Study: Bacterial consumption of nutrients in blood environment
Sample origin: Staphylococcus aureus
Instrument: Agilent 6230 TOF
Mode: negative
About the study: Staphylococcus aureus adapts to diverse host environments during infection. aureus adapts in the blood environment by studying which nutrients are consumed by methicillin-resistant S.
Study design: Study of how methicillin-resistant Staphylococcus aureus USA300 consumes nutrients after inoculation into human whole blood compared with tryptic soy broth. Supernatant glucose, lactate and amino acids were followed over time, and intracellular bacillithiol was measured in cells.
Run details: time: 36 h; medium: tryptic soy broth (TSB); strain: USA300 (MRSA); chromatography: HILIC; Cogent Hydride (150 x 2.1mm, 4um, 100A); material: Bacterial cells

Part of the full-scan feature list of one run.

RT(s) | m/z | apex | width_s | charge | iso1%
119 | 602.195 | 2.3e4 | 14 | 1 | 37
119 | 344.085 | 2.2e4 | 8 | - | -
119 | 1027.362 | 2.1e4 | 9 | 1 | 51
119 | 251.046 | 1.6e4 | 7 | - | -
119 | 323.061 | 1.2e4 | 10 | - | -
119 | 639.193 | 1.2e4 | 8 | - | -
119 | 523.014 | 1.1e4 | 11 | - | -
119 | 443.099 | 9.3e3 | 4 | - | -
119 | 543.140 | 8.9e3 | 7 | - | -
119 | 590.176 | 8.7e3 | 9 | - | -
119 | 626.217 | 8.1e3 | 9 | - | -
119 | 595.151 | 6.4e3 | 10 | - | -
120 | 388.064 | 4.4e4 | 15 | - | -
120 | 889.069 | 2.1e4 | 13 | - | -
120 | 479.119 | 1.8e4 | 14 | - | -
120 | 669.271 | 1.8e4 | 7 | 1 | 40
120 | 891.385 | 1.5e4 | 11 | 1 | 45
120 | 385.067 | 1.3e4 | 9 | - | -
120 | 272.923 | 8.7e3 | 15 | - | -
120 | 1107.006 | 7.7e3 | 11 | - | -
120 | 692.192 | 7.7e3 | 10 | - | -
120 | 793.406 | 6.4e3 | 7 | - | -
121 | 184.984 | 3.0e4 | 13 | - | -
121 | 334.936 | 2.0e4 | 6 | - | -
121 | 1056.964 | 1.6e4 | 14 | - | -
121 | 725.240 | 1.5e4 | 15 | 1 | 34
121 | 431.141 | 1.4e4 | 6 | - | -
121 | 529.129 | 6.1e3 | 15 | - | -
122 | 442.085 | 5.0e4 | 15 | - | -
122 | 527.173 | 3.3e4 | 10 | 1 | 26
122 | 987.046 | 2.8e4 | 14 | 1 | 28
122 | 747.129 | 2.3e4 | 16 | 1 | 29
122 | 197.894 | 9.4e3 | 14 | - | -
122 | 666.233 | 7.7e3 | 12 | - | -
122 | 216.068 | 7.6e3 | 7 | - | -
122 | 434.069 | 7.6e3 | 17 | - | -
122 | 667.242 | 6.8e3 | 14 | - | -
123 | 364.944 | 3.6e4 | 17 | - | -
123 | 582.184 | 2.3e4 | 21 | 1 | 31
123 | 380.938 | 2.3e4 | 12 | - | -
